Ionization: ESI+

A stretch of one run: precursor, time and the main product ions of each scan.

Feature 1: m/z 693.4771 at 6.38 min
693.477		100

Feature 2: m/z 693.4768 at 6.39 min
690.529		1
693.476		100

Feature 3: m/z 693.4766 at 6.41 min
89.060		1
693.476		100

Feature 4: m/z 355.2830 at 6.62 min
144.068		1
151.148		1
278.168		1
296.126		1
313.290		1
330.304		1
331.296		1
353.288		1
353.354		15
355.281		100

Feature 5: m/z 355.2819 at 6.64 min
188.928		1
193.123		1
231.949		1
277.103		1
309.325		1
353.351		27
355.281		100

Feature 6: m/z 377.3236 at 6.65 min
79.054		7
85.104		23
89.062		16
107.077		6
113.141		6
133.085		40
141.063		7
151.100		5
177.109		23
195.122		100
264.330		8
271.264		6
347.174		6
377.324		38

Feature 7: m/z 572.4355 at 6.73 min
177.111		11
282.282		6
371.230		9
388.285		100
388.786		40
389.287		12
390.285		8
390.797		7
425.275		7
553.431		19
554.430		6
570.404		6
570.456		31
572.435		62

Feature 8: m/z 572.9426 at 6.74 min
89.059		12
231.146		17
371.232		9
379.795		9
388.287		100
388.787		22
389.288		10
392.287		10
413.385		9
425.251		9
553.436		10
570.370		18
570.458		30
572.941		31

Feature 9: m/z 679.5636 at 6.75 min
206.922		5
271.122		4
296.173		4
359.217		4
367.300		6
388.281		4
391.295		100
392.295		24
401.219		5
476.258		4
619.433		5
635.415		4
644.427		4
677.478		19

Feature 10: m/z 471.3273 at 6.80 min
115.038		4
136.091		4
189.164		4
277.092		4
363.174		4
385.262		4
395.203		4
419.231		6
423.113		4
423.200		4
442.223		5
453.169		5
469.336		5
471.332		100

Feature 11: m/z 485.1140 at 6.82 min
133.084		15
210.121		17
266.012		20
283.176		19
313.271		82
314.277		26
324.142		16
465.332		16
465.382		18
482.316		84
482.356		22
482.815		100
483.311		16
485.115		99

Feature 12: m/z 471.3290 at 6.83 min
131.085		8
184.079		7
184.977		7
191.187		6
193.140		6
206.127		6
247.145		6
248.138		7
363.180		8
370.045		11
380.229		6
395.170		6
423.171		7
471.326		100

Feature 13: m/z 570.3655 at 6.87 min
130.097		7
144.079		9
225.076		8
229.128		8
295.197		9
331.239		9
407.188		12
418.342		12
555.377		12
557.096		8
567.375		10
568.381		13
568.449		18
570.367		100

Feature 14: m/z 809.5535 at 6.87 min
95.085		89
201.973		58
285.010		72
295.199		56
315.963		64
424.943		53
499.025		100
590.627		72
613.213		94
652.266		58
673.193		64
767.980		64
805.473		58
807.628		64

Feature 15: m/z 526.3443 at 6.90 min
87.041		7
110.105		5
123.065		5
133.086		22
188.104		6
205.093		4
243.150		5
343.135		5
397.716		4
509.219		5
510.414		6
523.338		5
524.344		5
526.339		100

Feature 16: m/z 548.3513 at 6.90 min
153.050		7
216.102		6
243.154		6
251.083		7
367.285		6
385.007		9
393.349		8
394.352		11
515.860		7
527.057		7
545.397		23
545.874		10
546.394		11
548.350		100

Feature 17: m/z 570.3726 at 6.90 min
81.070		69
177.114		58
191.134		69
210.115		54
255.063		73
378.214		54
381.326		54
405.255		52
421.214		63
427.321		85
526.347		75
545.217		56
568.329		100
568.386		92

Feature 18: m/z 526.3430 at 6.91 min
80.056		5
89.063		5
133.080		4
166.090		4
177.109		8
180.855		4
186.141		3
219.120		3
233.159		4
311.320		7
313.286		5
417.745		4
471.327		5
526.341		100

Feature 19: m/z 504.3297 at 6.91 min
112.996		5
177.115		8
201.103		3
203.102		4
296.183		4
310.316		4
312.154		6
445.270		5
485.359		4
487.260		3
501.346		12
502.341		6
502.378		7
504.327		100

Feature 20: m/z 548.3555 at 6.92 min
85.103		10
207.180		8
221.126		10
233.154		9
241.245		10
256.167		8
261.994		9
393.345		8
472.818		10
487.278		8
545.403		46
546.370		9
546.405		18
548.350		100

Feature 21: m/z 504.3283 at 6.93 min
131.073		4
155.101		4
242.163		5
254.139		4
269.174		5
303.025		4
308.155		3
450.521		3
465.290		5
501.386		8
501.756		4
501.819		5
502.371		10
504.328		100

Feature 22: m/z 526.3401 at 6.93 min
121.095		7
157.895		5
161.078		6
162.051		6
163.146		5
165.089		6
241.133		6
341.091		5
417.262		9
433.196		6
515.865		6
523.436		7
524.800		5
526.341		100

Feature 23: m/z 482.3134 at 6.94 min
85.101		2
89.060		4
124.080		2
133.087		5
175.098		2
188.104		3
199.128		2
357.773		2
396.373		2
472.332		2
479.308		3
479.804		6
480.307		2
482.314		100

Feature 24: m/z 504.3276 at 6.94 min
89.061		6
102.969		4
177.103		4
210.114		5
225.141		4
227.069		6
256.278		5
310.314		5
382.706		4
501.370		14
501.822		5
502.337		5
502.376		15
504.330		100

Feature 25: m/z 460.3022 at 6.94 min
89.060		14
115.080		3
133.085		4
166.089		2
177.112		5
190.127		2
221.139		3
326.205		3
443.346		2
449.316		4
457.294		5
457.356		6
458.355		6
460.302		100

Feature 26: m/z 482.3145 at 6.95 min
89.061		7
133.083		7
135.085		3
167.086		3
177.111		7
188.109		3
199.137		3
232.126		3
313.272		7
471.315		4
472.339		3
479.737		3
479.783		6
482.314		100

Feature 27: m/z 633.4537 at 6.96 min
111.118		2
149.085		2
184.071		2
190.058		2
196.139		2
242.094		2
293.129		2
302.947		2
353.230		2
395.367		2
419.186		3
587.328		3
631.419		3
633.456		100

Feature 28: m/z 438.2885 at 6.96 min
89.060		4
133.088		4
146.093		4
155.098		4
163.026		3
168.107		4
177.113		7
191.182		4
199.115		3
221.140		5
287.176		3
329.195		3
435.766		3
438.288		100

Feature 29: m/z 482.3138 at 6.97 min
89.062		3
90.065		3
124.074		4
188.106		3
286.216		3
341.240		4
353.307		3
373.223		4
393.211		4
449.286		3
457.775		3
479.306		5
480.303		6
482.317		100

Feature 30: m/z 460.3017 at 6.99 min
124.090		3
133.082		2
147.117		2
155.100		3
164.117		2
177.109		4
187.112		3
188.103		2
277.119		2
351.860		2
457.346		3
458.295		2
458.342		2
460.301		100

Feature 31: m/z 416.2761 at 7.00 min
115.069		9
124.080		17
130.101		8
133.082		12
155.104		16
171.114		8
310.308		10
318.202		12
327.210		9
331.210		13
332.228		10
349.268		10
413.768		9
416.276		100

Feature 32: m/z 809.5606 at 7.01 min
111.119		1
184.072		1
353.264		1
380.194		1
452.318		1
478.034		1
480.353		1
496.334		1
510.246		1
608.349		1
711.759		1
721.519		1
806.598		1
809.561		100

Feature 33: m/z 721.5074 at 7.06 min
391.288		1
721.508		100

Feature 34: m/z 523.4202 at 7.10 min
89.059		64
117.093		14
133.087		100
155.187		7
156.180		7
177.113		41
184.073		8
221.140		25
286.285		10
327.202		28
329.307		15
368.694		6
479.391		17
523.425		85

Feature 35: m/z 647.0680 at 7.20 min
127.149		11
184.075		10
215.052		10
243.163		11
309.160		10
354.902		10
393.249		10
427.331		11
479.240		9
612.056		10
643.440		17
644.464		10
645.439		21
647.070		100

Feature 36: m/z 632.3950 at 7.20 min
118.073		20
133.090		22
162.137		18
172.076		18
177.112		54
221.141		29
233.177		17
239.086		21
243.150		22
273.163		17
579.402		21
582.843		16
629.422		17
632.394		100

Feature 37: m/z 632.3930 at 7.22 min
133.077		24
147.117		18
166.081		15
198.131		14
221.144		14
349.178		17
435.335		22
549.310		19
595.268		15
613.446		16
629.401		15
629.704		15
629.920		17
632.396		100

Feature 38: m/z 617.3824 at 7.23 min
245.934		11
246.926		8
250.912		9
269.936		10
290.928		9
309.946		10
331.958		17
344.753		8
393.966		13
455.990		13
475.992		16
539.998		21
558.016		10
617.384		100

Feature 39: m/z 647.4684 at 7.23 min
188.101		4
339.893		7
366.273		5
520.018		5
523.274		4
535.026		6
559.786		4
602.898		7
632.052		5
643.767		4
644.006		8
645.053		7
645.749		10
647.470		100

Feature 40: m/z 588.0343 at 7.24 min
163.031		5
177.116		5
283.177		5
300.231		5
345.250		4
411.357		7
436.325		5
523.240		4
580.611		5
580.698		4
584.889		18
586.018		7
586.375		8
588.032		100

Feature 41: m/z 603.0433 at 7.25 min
83.089		5
89.060		20
118.100		5
121.093		5
178.982		5
219.183		5
283.189		5
389.932		5
509.661		5
549.570		7
574.685		5
581.056		7
601.367		6
603.037		100

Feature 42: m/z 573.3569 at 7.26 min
85.102		5
89.060		8
123.042		6
133.084		8
144.075		13
173.083		4
188.103		7
219.113		5
265.144		6
322.245		6
405.282		4
571.361		7
571.687		7
573.355		100

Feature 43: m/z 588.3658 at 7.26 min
89.061		5
102.068		4
117.088		11
188.100		5
254.143		4
347.286		4
525.296		6
580.710		10
585.357		10
585.437		7
585.668		6
586.374		11
586.717		7
588.368		100

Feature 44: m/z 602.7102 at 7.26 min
143.846		10
143.904		6
199.125		10
202.057		7
222.145		7
310.293		7
316.168		7
333.223		7
440.137		6
473.325		6
573.288		12
600.708		14
601.046		7
602.711		100

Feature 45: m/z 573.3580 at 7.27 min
89.061		5
96.096		3
113.131		4
133.081		4
141.167		4
166.095		6
177.113		6
188.104		9
199.093		4
210.114		5
378.216		4
571.353		11
571.698		9
573.360		100

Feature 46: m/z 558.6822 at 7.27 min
89.063		8
133.091		9
166.085		4
177.115		10
221.785		4
256.164		4
331.165		6
366.267		7
376.166		5
539.789		4
551.691		4
555.393		6
557.012		15
558.683		100

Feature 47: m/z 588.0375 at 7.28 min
89.063		8
99.118		5
133.085		9
177.115		5
211.119		5
232.129		10
233.130		6
322.769		6
472.572		5
566.360		5
581.711		6
584.899		6
586.404		7
588.032		100

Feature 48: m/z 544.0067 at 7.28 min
89.059		12
133.085		7
214.124		6
243.170		5
279.832		7
307.095		5
322.743		6
443.800		6
477.248		5
485.348		8
502.798		6
541.361		13
542.000		11
544.008		100

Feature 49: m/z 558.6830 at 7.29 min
89.061		6
133.084		4
144.077		5
155.099		3
177.111		6
210.116		4
221.139		3
236.130		4
254.139		4
279.828		3
298.169		3
476.941		3
557.032		4
558.681		100

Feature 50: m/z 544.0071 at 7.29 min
133.080		4
166.097		4
175.099		4
177.115		8
188.106		10
199.131		7
232.132		5
298.173		4
349.188		6
377.205		4
519.107		4
534.427		5
541.371		4
544.004		100

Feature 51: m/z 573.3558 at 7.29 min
133.081		6
177.103		5
277.095		5
322.270		5
353.188		9
377.209		5
383.270		5
419.724		5
529.356		5
542.237		5
554.055		6
557.659		6
571.358		18
573.359		100

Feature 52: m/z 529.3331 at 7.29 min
146.091		5
177.115		7
188.105		5
188.203		7
190.116		9
210.116		12
232.129		7
276.158		5
295.213		6
322.266		7
343.212		6
419.330		6
522.816		6
529.332		100

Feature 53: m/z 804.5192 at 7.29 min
133.084		6
184.077		3
283.258		6
309.703		4
342.196		4
344.247		3
367.208		3
390.841		3
415.256		3
443.248		3
801.504		5
802.040		10
802.536		15
804.512		100

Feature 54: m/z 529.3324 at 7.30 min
89.061		9
127.145		4
133.087		5
144.070		3
177.110		6
199.127		4
210.116		2
254.152		4
300.723		2
377.206		3
496.179		2
527.319		6
527.669		4
529.330		100

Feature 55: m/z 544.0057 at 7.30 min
89.061		4
102.070		4
133.081		5
166.085		7
177.114		6
188.103		6
202.116		3
232.130		6
388.287		3
415.262		4
536.695		4
542.000		14
542.336		9
544.008		100

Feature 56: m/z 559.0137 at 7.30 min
144.064		7
166.085		5
168.108		7
177.116		7
199.080		7
320.690		6
418.177		6
419.297		5
538.780		7
551.670		6
552.356		6
556.486		6
557.008		9
559.016		100

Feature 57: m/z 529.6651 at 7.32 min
89.058		10
102.068		5
124.080		7
133.086		10
221.125		5
232.126		5
313.272		7
366.272		7
413.301		5
471.285		6
525.296		5
527.358		7
527.989		8
529.662		100

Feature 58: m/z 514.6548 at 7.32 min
102.073		6
121.067		7
124.080		4
133.078		5
177.102		5
188.099		11
249.145		5
265.818		6
270.296		5
505.681		5
512.033		4
512.901		5
513.019		8
514.658		100

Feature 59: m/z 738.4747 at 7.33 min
80.055		2
89.059		2
131.069		2
133.084		2
283.264		3
384.245		2
419.322		5
626.385		2
705.480		2
727.991		2
735.477		5
735.992		11
736.499		6
738.476		100

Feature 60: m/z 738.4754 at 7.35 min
89.063		2
117.090		2
131.081		3
155.099		4
177.110		5
184.068		2
419.310		4
420.345		2
728.495		2
735.461		2
735.515		4
735.998		9
736.501		10
738.473		100

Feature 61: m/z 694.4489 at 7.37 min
89.061		5
133.087		3
155.103		2
177.114		3
221.135		2
243.152		2
313.312		2
683.447		2
683.963		2
691.456		2
691.498		3
691.967		14
692.469		9
694.447		100

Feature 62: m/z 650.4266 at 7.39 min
87.046		3
89.061		5
90.064		3
117.088		4
133.088		5
166.094		3
177.115		6
184.075		3
221.136		3
283.263		6
647.474		4
647.949		8
648.448		5
650.424		100

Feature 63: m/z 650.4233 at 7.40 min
89.059		2
131.067		2
133.085		2
177.112		4
184.071		2
232.127		1
265.165		2
283.272		1
639.427		2
639.945		1
647.472		4
647.947		6
648.444		7
650.422		100

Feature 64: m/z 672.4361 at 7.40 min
89.061		3
133.084		3
177.111		7
180.129		1
188.109		1
199.128		3
221.138		2
344.253		2
419.316		2
639.427		2
661.476		1
669.950		9
670.463		4
672.433		100

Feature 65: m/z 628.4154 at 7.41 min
89.063		6
133.088		5
155.099		2
177.111		6
188.100		3
199.124		2
221.140		3
283.266		2
309.196		2
441.272		2
625.933		6
626.431		4
626.482		3
628.410		100

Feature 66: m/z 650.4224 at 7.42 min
89.058		3
133.085		3
177.111		4
184.075		2
199.126		2
221.138		3
283.262		1
463.400		1
639.417		1
639.939		3
647.465		3
647.941		5
648.445		11
650.421		100

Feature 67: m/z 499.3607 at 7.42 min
107.085		2
147.038		2
202.999		2
235.095		2
255.032		2
320.964		3
327.300		2
350.714		2
439.292		2
461.378		2
483.317		2
497.374		2
497.818		2
499.363		100

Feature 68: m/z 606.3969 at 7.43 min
89.061		3
125.140		2
133.085		6
144.073		2
177.111		3
188.102		2
225.266		2
265.170		2
283.249		2
421.243		2
603.413		2
603.917		3
604.426		5
606.395		100

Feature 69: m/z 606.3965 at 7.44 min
89.060		2
133.085		3
177.112		2
199.124		2
221.140		2
243.150		1
483.277		1
595.406		1
595.896		1
596.411		1
603.447		2
603.915		5
604.417		4
606.396		100

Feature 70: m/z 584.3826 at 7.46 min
89.060		3
133.087		3
166.091		2
177.110		3
199.124		1
221.137		2
265.165		2
366.268		1
569.310		1
573.895		2
581.369		2
581.902		2
582.401		2
584.381		100

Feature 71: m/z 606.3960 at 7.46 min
89.064		3
133.086		3
177.109		2
221.138		2
486.338		1
569.312		1
584.282		1
595.420		2
596.411		2
603.432		1
603.916		2
604.067		2
604.413		3
606.396		100

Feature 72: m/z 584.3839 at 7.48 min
89.061		2
102.068		1
133.082		4
155.100		2
166.089		2
177.112		3
221.139		1
461.264		2
569.325		1
573.899		2
581.868		2
581.904		2
582.407		2
584.381		100

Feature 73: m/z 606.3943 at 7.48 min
85.105		4
133.088		2
141.165		2
212.129		2
322.746		2
344.263		2
483.288		3
571.128		2
576.417		2
595.409		3
603.437		2
603.916		4
604.428		4
606.395		100

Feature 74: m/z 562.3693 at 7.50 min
89.054		2
133.088		4
168.104		2
177.110		3
221.140		6
232.130		2
309.277		2
439.761		2
551.375		4
551.879		3
559.379		2
559.886		2
560.131		2
562.369		100

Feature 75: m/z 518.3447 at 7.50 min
87.045		2
89.060		3
133.088		5
155.176		3
164.107		2
166.087		2
221.143		3
263.164		3
444.540		2
463.097		2
515.086		2
515.386		3
516.395		2
518.343		100

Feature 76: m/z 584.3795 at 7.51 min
89.060		3
133.089		3
155.097		2
210.124		2
221.112		2
276.166		2
311.302		2
518.371		2
518.852		2
581.411		2
581.891		2
582.372		3
582.413		2
584.383		100

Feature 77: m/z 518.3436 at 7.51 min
85.099		2
89.061		3
133.087		7
177.112		3
199.125		3
221.137		2
225.260		2
243.153		2
395.233		2
507.850		2
515.275		1
515.318		1
516.365		3
518.343		100

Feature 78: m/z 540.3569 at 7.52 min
89.060		7
99.988		2
133.083		2
141.162		2
164.113		2
177.118		3
199.123		4
225.262		2
232.124		3
309.217		2
529.343		2
537.354		2
537.869		2
540.356		100

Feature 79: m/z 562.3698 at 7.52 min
146.086		1
155.099		1
177.104		2
199.128		2
221.138		2
232.129		1
361.274		1
547.417		2
547.460		1
551.375		2
559.131		2
559.873		2
560.393		5
562.369		100

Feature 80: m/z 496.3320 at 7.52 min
89.060		10
133.085		12
155.101		4
166.093		6
175.143		5
177.111		11
243.147		3
246.147		3
329.191		4
373.729		3
493.306		7
493.346		3
494.325		5
496.329		100

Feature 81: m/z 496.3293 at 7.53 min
89.061		7
130.096		3
133.088		6
166.088		3
188.104		3
221.137		4
232.132		4
244.123		3
282.281		3
373.698		3
397.242		3
401.310		5
476.441		4
496.328		100

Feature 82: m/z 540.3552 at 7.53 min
89.061		2
133.087		4
177.108		3
199.121		2
283.257		3
296.179		2
301.155		2
301.174		2
474.921		2
497.971		2
529.368		5
529.416		2
529.867		2
540.355		100

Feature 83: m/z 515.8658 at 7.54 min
89.061		100
155.100		24
177.115		41
181.169		24
219.113		29
220.201		28
221.135		74
267.181		28
320.195		32
472.031		25
495.345		25
507.354		30
513.383		32
515.862		26

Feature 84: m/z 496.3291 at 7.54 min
80.054		1
80.947		1
89.058		4
132.079		1
144.074		3
155.099		3
166.089		2
225.261		1
361.245		1
373.222		1
485.338		1
485.846		1
493.318		2
496.329		100

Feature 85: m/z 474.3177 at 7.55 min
133.087		4
134.090		3
164.112		6
177.110		4
199.124		4
221.144		4
262.133		3
351.717		5
353.355		4
397.233		3
431.243		3
471.346		9
472.365		3
474.314		100

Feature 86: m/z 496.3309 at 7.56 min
85.103		3
89.057		3
113.134		3
133.085		7
134.090		2
137.051		3
141.167		3
166.088		5
177.116		4
188.106		5
204.068		2
221.135		3
422.107		3
496.329		100

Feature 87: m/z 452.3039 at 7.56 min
102.078		13
121.103		7
133.087		10
150.103		10
191.182		9
199.142		8
261.187		9
269.085		7
282.285		8
373.316		7
441.263		9
449.316		8
449.365		11
452.304		100

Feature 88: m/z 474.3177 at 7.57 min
89.059		3
120.079		5
120.995		3
133.085		4
146.093		4
164.104		3
177.119		3
229.066		4
269.139		3
325.165		4
421.254		5
433.168		4
471.366		4
474.317		100

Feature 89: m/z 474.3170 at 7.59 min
89.062		10
123.120		7
133.087		6
155.099		12
177.117		16
183.083		6
188.111		6
213.012		6
352.700		6
439.349		7
455.370		9
456.371		8
471.812		7
474.318		100

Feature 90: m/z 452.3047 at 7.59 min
89.057		5
97.101		4
133.085		10
141.164		5
151.142		8
177.113		6
184.957		4
198.859		5
221.134		5
222.146		5
431.366		5
450.204		4
452.305		100

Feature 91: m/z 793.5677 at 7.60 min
80.948		2
184.073		3
201.089		2
263.088		2
266.179		2
317.161		2
339.298		2
353.290		2
599.323		2
605.277		2
605.345		2
731.007		3
789.557		2
793.564		100
